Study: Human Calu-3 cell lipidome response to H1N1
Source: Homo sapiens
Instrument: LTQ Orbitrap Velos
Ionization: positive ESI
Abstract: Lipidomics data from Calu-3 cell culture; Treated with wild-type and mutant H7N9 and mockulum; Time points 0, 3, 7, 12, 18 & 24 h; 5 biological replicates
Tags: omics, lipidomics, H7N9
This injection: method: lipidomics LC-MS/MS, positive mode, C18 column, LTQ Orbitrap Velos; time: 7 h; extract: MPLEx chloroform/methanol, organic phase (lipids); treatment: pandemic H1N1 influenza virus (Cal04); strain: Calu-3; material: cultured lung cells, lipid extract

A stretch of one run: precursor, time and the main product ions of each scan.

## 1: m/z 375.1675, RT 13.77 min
263.0435	466
319.1052	999
375.1672	575

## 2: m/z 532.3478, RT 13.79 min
320.1090	40
375.1669	445
376.1704	999
431.2281	239
432.2314	964
488.2933	386

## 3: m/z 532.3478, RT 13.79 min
431.2422	68
432.2352	174
487.3188	180
488.2965	999

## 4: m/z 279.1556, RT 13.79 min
95.0843	56
109.0994	32
149.0211	999
201.0435	36

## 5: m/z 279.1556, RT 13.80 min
149.1299	313
173.0868	98
187.2011	66
205.0669	999
215.2535	62
243.2820	191
261.2911	261

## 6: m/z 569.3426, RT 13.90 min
121.0630	49
133.0848	44
337.0204	31
350.1665	48
393.0788	34
419.1023	60
457.1558	346
475.1657	703
510.2739	178
511.2782	839
513.2166	740
527.2701	62
531.2273	999
545.2828	32
549.2371	37
563.2818	41

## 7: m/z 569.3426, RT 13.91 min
457.2086	53
497.2593	31
509.3769	83
510.2815	72
511.2958	600
513.1949	999
514.2228	178
527.3708	43
551.2910	79
552.2609	55
560.3872	375
561.0186	31
569.3344	536

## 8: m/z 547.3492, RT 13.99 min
449.1034	29
456.1805	28
487.3222	909
488.3709	54
529.3332	104
530.4307	51
538.4502	116
539.8979	29
547.3528	999

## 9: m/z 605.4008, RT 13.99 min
95.0843	999
97.0999	543
109.0998	641
111.1154	371
118.0845	278
121.0995	412
123.1151	336
135.1148	325
137.1304	135
149.1307	203
151.1459	144
165.1617	140
196.9929	87
247.2391	162
265.2488	709
267.2643	335
375.1539	141
376.1623	120
431.2154	181
509.2716	103
549.1614	231
563.2137	359

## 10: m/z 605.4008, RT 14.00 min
149.1956	94
247.2049	265
265.2477	999
267.2897	503
271.3146	79
341.2867	120
363.3629	169
395.3554	88
519.7017	97
529.2805	186
531.5695	187
541.5340	88
545.3401	190
546.3165	366
547.4013	775
549.2576	730
550.1801	96
560.5226	97
562.3276	399
563.3281	199
587.4921	328
588.4179	123

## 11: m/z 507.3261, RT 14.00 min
172.8562	58
184.0702	83
275.8278	68
321.1107	111
376.1715	399
377.1725	907
378.1754	999
433.2336	403
434.2378	786
490.2984	188

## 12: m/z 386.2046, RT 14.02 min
159.0781	181
187.1091	93
215.1398	741
257.0541	69
313.1155	999

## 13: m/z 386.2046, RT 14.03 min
278.1075	49
313.1274	277
340.2527	35
342.9548	34
367.3781	38
369.2881	999
386.2082	102

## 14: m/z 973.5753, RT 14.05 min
263.0248	35
319.0696	70
375.1245	491
431.2225	400
487.2622	999

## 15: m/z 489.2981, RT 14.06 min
319.1008	54
320.1080	190
321.1106	182
375.1639	139
376.1701	644
377.1728	999
432.2283	61
433.2341	113

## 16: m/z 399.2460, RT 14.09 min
91.0532	33
98.9829	683
101.0587	49
101.0947	340
111.0425	115
124.9981	249
129.0529	37
143.0084	548
199.0698	999
213.0511	31
299.1578	61

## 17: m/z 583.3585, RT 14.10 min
97.0749	715
120.8674	52
127.0941	60
157.0223	50
167.8280	58
264.8746	65
375.1527	106
407.0762	55
407.9211	55
468.3642	53
525.2439	999
525.4279	54
543.2454	304

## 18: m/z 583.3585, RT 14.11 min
484.2240	37
487.3349	39
523.2356	32
525.2598	999
525.8693	48
565.3998	158
566.5422	46

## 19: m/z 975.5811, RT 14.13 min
319.1051	126
320.1076	127
321.1098	43
375.1664	935
376.1702	999
377.1731	364
431.2276	300
432.2318	368
433.2349	142
487.2900	38
488.2921	55

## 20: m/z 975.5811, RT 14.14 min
262.9996	53
264.0272	34
319.1366	99
320.1257	75
375.1895	431
376.1736	498
377.1592	187
431.2643	304
432.2559	430
433.2738	181
487.3047	593
488.3306	999
489.3277	592

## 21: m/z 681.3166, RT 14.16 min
194.9259	999
293.2938	39
493.0804	35
519.2760	70
534.0594	40
549.3933	51
563.3060	46
591.4050	51
621.4290	130
622.2020	84
623.7852	38
625.5293	77
637.5725	41
640.3428	41
652.4531	77
663.1818	289
664.5125	30

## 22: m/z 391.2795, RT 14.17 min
125.1554	72
148.9722	903
166.9910	217
168.1266	68
197.0623	57
221.8621	37
240.2126	117
248.0991	37
251.0454	69
260.0383	67
261.1504	258
279.1841	999
281.1985	42
308.1863	64
313.3183	55
331.2755	48
332.1356	101
335.1720	155
345.1963	61
357.2793	115
373.3798	329
375.3050	83

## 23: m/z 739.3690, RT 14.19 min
209.0215	210
348.3759	467
421.3931	185
470.1404	163
507.2967	205
510.5261	236
521.4735	179
531.2593	479
531.9104	152
533.7161	223
545.3828	421
641.6895	385
650.3745	200
679.1455	776
693.4325	148
695.3340	371
703.4862	180
712.4102	279
720.5326	355
721.3873	999
722.2000	936
723.1871	219

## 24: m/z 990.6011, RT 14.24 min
335.1548	431
487.3939	583
520.3184	431
627.5020	504
650.6074	444
688.8789	363
706.4996	338
751.7347	424
761.4490	348
850.6240	359
888.4266	338
894.6919	305
913.9606	924
921.3584	332
934.1478	343
941.6290	957
948.6122	695
954.2032	608
970.4568	448
971.7281	470
972.6692	500
973.5547	999

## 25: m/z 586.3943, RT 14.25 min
309.3465	82
415.4203	36
416.2167	91
419.2530	33
431.2701	63
436.8971	49
487.3686	831
508.2535	40
525.2361	595
526.3326	978
527.2480	168
528.5097	105
529.3688	96
530.3561	68
531.1776	67
544.2019	59
545.2604	338
567.7498	45
568.7906	999
569.5410	565
577.6440	109
586.3973	430

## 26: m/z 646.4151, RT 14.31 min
142.0119	321
160.0665	696
255.2295	213
265.1445	126
283.2497	265
283.9679	324
289.0374	140
380.1040	142
418.1016	121
441.3639	232
466.3095	435
474.5512	192
517.2764	178
547.3956	204
551.2511	245
573.3652	297
584.2223	250
586.4483	724
600.3358	149
619.2420	140
628.1502	878
629.2551	999

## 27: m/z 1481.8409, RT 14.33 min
162.2055	53
170.0251	62
263.0270	60
319.8952	58
368.9210	79
381.6562	67
449.6867	63
646.1687	68
744.1151	56
957.4953	193
978.6146	65
995.5447	723
1013.5508	999
1191.3600	86
1196.8792	74
1268.8749	80
1271.5558	68
1314.5848	64
1335.1187	63
1338.0896	90

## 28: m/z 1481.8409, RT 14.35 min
818.6099	60
834.2991	31
939.6825	100
946.3478	56
951.1884	39
972.8923	74
995.6073	999
996.4338	161
998.0551	73
1013.5571	59
1237.8759	150
1322.3529	36
1359.1556	34
1372.7218	75
1396.2242	32
1418.1249	45
1425.7809	549
1426.5784	53
1437.7118	35
1464.1808	183
1481.8600	126

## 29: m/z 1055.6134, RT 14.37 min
415.3254	67
479.2841	48
523.4001	80
531.5300	67
532.1468	65
547.3027	483
587.2311	56
735.3898	115
757.6040	168
901.8998	89
940.0315	49
949.6503	60
995.6311	611
997.0150	110
999.4879	102
1005.4174	99
1026.3101	71
1037.1453	82
1037.8131	67
1047.0634	59
1051.3229	65
1055.6034	999

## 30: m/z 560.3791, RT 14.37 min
319.1042	202
375.1663	999
431.2273	110
527.1815	38

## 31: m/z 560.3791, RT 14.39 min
211.1036	32
291.2112	31
345.9318	40
355.2972	42
393.0729	32
396.3415	53
413.2910	82
428.3203	35
431.4113	277
452.2250	51
475.5146	63
487.4054	999
488.7265	42
497.5117	40
515.3747	44
516.6652	48
525.2802	41
542.4453	156
543.2388	677
544.0554	70
555.8060	55
560.3790	55

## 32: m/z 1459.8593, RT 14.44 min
287.1876	174
973.8348	228
1157.8977	190
1175.4558	291
1176.6395	450
1201.7053	501
1228.9657	530
1256.2891	360
1290.3721	164
1300.2921	181
1358.2543	294
1360.4668	257
1375.3157	235
1392.8950	251
1396.3845	173
1401.6693	250
1405.5284	170
1411.9089	389
1413.6165	182
1416.8868	999
1443.5266	201
1459.8676	658

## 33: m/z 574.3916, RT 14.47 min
387.2391	31
389.2911	136
400.3278	33
411.3223	49
427.2594	80
431.2460	174
442.2466	32
487.3593	999
490.4579	44
514.3643	38
516.3611	100
530.2532	85
556.3061	280
557.3913	142
558.2490	41

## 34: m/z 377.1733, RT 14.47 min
263.0428	66
264.0463	248
265.0485	313
319.1046	43
320.1081	355
321.1107	999
377.1727	808

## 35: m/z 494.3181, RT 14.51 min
184.0578	999
267.3125	52
313.1574	44
439.1396	480
451.8754	55
466.3755	41
476.3988	657

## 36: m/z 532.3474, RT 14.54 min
319.1051	31
375.1668	999
431.2281	867
487.2897	330
532.3463	53

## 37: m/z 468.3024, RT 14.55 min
104.1057	567
184.0706	999
285.2385	44
450.2915	87
468.3017	168

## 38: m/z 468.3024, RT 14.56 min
104.1426	126
184.0385	244
450.2829	999
451.4243	31

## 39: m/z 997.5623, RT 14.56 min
113.9448	35
116.0653	33
128.9264	36
216.7920	32
265.7021	32
337.6789	33
374.1483	35
375.1503	33
376.1426	38
377.1638	35
432.2270	35
509.2707	532
510.2744	999
511.2774	540
614.2987	39
620.8078	35
638.3563	36
714.5338	40
891.1152	35
917.8016	53
941.4729	100
959.4947	110

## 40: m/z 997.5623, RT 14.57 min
509.3023	540
510.3019	999
511.3070	598
940.6370	53
941.5071	104

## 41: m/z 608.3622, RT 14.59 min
177.1766	92
269.2124	128
352.0166	73
376.4406	231
418.8630	74
446.3860	414
505.1427	86
506.3694	61
508.3713	74
510.1177	75
531.4111	156
548.3339	148
549.4720	379
550.4061	320
551.4546	171
552.1907	100
553.2733	316
563.3696	68
567.3153	118
569.9025	149
579.5273	66
591.2746	999

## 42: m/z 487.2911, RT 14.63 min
319.1047	196
375.1666	999
431.2281	152

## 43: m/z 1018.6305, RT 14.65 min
104.1057	56
326.9267	30
413.9537	72
531.2526	999
532.2565	979
537.3312	39
541.1100	75
692.2419	62

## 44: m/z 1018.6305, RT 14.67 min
413.7159	77
510.2972	41
531.2589	804
532.3838	999
541.2298	55
692.3574	70
718.6437	43
734.6019	51
794.6237	31
813.6281	36
885.4393	40
931.5029	48
938.4917	36
958.5378	50
974.0388	40
975.4092	65
1000.8210	34

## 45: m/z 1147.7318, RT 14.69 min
280.2132	320
567.3777	257
616.2031	999
632.1016	265
655.8487	317
690.4216	571
738.7655	264
770.3571	272
811.9412	419
856.1223	240
957.7191	227
1034.7080	220
1048.6154	367
1060.7334	714
1089.4252	399
1101.2310	878
1102.2059	585
1123.4993	285
1129.7953	618
1135.4714	906
1139.3069	447
1145.3511	374

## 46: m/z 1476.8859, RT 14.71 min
356.2675	235
531.3472	274
794.9128	287
873.5380	303
939.2861	302
948.6350	219
969.5823	183
990.9325	251
991.8179	292
1033.8586	614
1193.0702	258
1391.0759	927
1392.3171	304
1394.6912	197
1419.7789	364
1426.6934	313
1433.4482	190
1442.1797	184
1443.2584	999
1459.8340	494
1460.7449	418
1472.3180	673

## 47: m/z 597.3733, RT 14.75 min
164.0041	84
164.9330	128
206.9300	157
313.1180	147
328.2003	175
336.2292	88
351.7922	83
358.9265	96
409.0900	125
433.1507	186
457.2421	79
489.1151	154
511.2021	144
512.2757	179
517.5927	77
536.4218	129
537.2784	171
538.1969	331
541.2772	999
542.2102	82
567.1544	242
579.3082	701

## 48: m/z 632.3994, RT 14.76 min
95.0163	68
110.0828	61
123.0083	60
128.1051	999
146.1154	581
146.9103	84
286.8634	70
311.2433	76
321.9550	56
330.7216	60
347.1213	68
349.7411	78
375.1568	66
406.8250	69
498.8291	73
531.2499	147
532.2560	203
547.2251	185
552.1606	69
561.2275	89
590.2454	90
601.0178	68

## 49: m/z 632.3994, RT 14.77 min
146.0816	257
266.2846	32
294.3369	40
342.2711	40
390.4332	37
468.4026	32
543.1776	53
547.3725	182
550.3604	48
560.2349	31
567.3017	39
569.6167	33
571.2355	125
572.3511	276
573.2287	72
574.3026	127
596.4044	34
597.5322	62
614.4138	999
615.4946	215

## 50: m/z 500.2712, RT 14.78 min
91.0530	88
93.0686	99
95.0844	92
98.9829	71
105.0684	75
107.0841	104
117.0684	86
119.0838	136
121.0994	85
129.0530	99
131.0837	150
133.0992	118
145.0992	107
147.1147	64
159.1144	117
173.0182	64
173.1302	67
201.1608	121
216.0600	95
267.2066	67
328.2589	243
359.2530	999

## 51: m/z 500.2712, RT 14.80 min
178.0252	74
196.1520	46
208.1643	54
239.1872	112
270.2949	49
293.0164	56
295.0221	39
359.2907	585
363.4505	32
374.4115	130
408.7764	43
439.2416	36
441.3145	186
482.2172	999

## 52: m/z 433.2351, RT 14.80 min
98.9829	999
208.9499	216
210.9468	309
212.9435	33
320.9143	47
322.9116	40
377.0857	50

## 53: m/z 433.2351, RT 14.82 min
318.9994	43
320.9745	352
322.8876	265
375.1647	31
376.1965	267
377.1827	999
415.3070	38

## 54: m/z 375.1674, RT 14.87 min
263.0429	449
319.1046	999
375.1666	577

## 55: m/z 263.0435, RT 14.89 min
97.0096	32
123.1337	46
130.0274	32
133.1031	32
135.1142	38
175.2162	36
187.1562	63
189.0785	53
205.1488	71
207.1524	51
217.1835	117
244.2266	47
245.2420	999
246.1208	44

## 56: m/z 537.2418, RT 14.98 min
184.0753	72
281.2137	149
282.1764	121
313.3198	69
365.3910	62
416.0586	32
417.3024	30
436.5078	38
460.9617	40
477.2911	79
479.2714	896
484.5533	35
493.3860	38
502.4873	44
504.0811	381
510.1230	50
519.2250	207
520.1873	999
526.3621	47
528.5543	49

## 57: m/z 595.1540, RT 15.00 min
213.1487	52
223.0801	77
271.2101	144
279.1027	177
335.1077	535
389.1121	90
415.2249	71
449.3642	83
483.0992	220
489.2148	53
495.4834	62
507.3645	47
510.2719	60
535.2062	117
536.2333	52
539.1918	999
540.1539	87
565.2153	444
574.9138	81
576.4208	136
577.4410	160
578.3481	194

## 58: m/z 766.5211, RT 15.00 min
117.0894	31
121.0631	146
131.0684	92
133.0841	999
147.0785	112
149.0941	68
163.1097	32
165.0885	159
167.1039	32
175.0938	52
177.1095	203
184.0698	37
191.1041	39
193.1192	40
209.1140	49
247.2022	539
273.2178	74
289.2486	39
291.2277	638
668.4621	47

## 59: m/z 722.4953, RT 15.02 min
121.0631	194
131.0685	101
133.0841	999
147.0783	139
149.0939	77
163.1094	34
165.0886	171
175.0936	48
177.1095	192
184.0705	92
191.1037	66
193.1196	40
209.1140	80
247.2021	504
273.2176	79
289.2497	37
291.2275	735
335.2528	36

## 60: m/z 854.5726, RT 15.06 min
117.0896	36
121.0629	142
131.0684	119
133.0840	999
135.0778	36
147.0781	151
149.0939	87
163.1087	48
165.0884	145
175.0934	56
177.1095	171
191.1043	49
193.1189	44
209.1136	58
247.2019	596
273.2171	78
289.2495	37
291.2273	684
767.4407	43
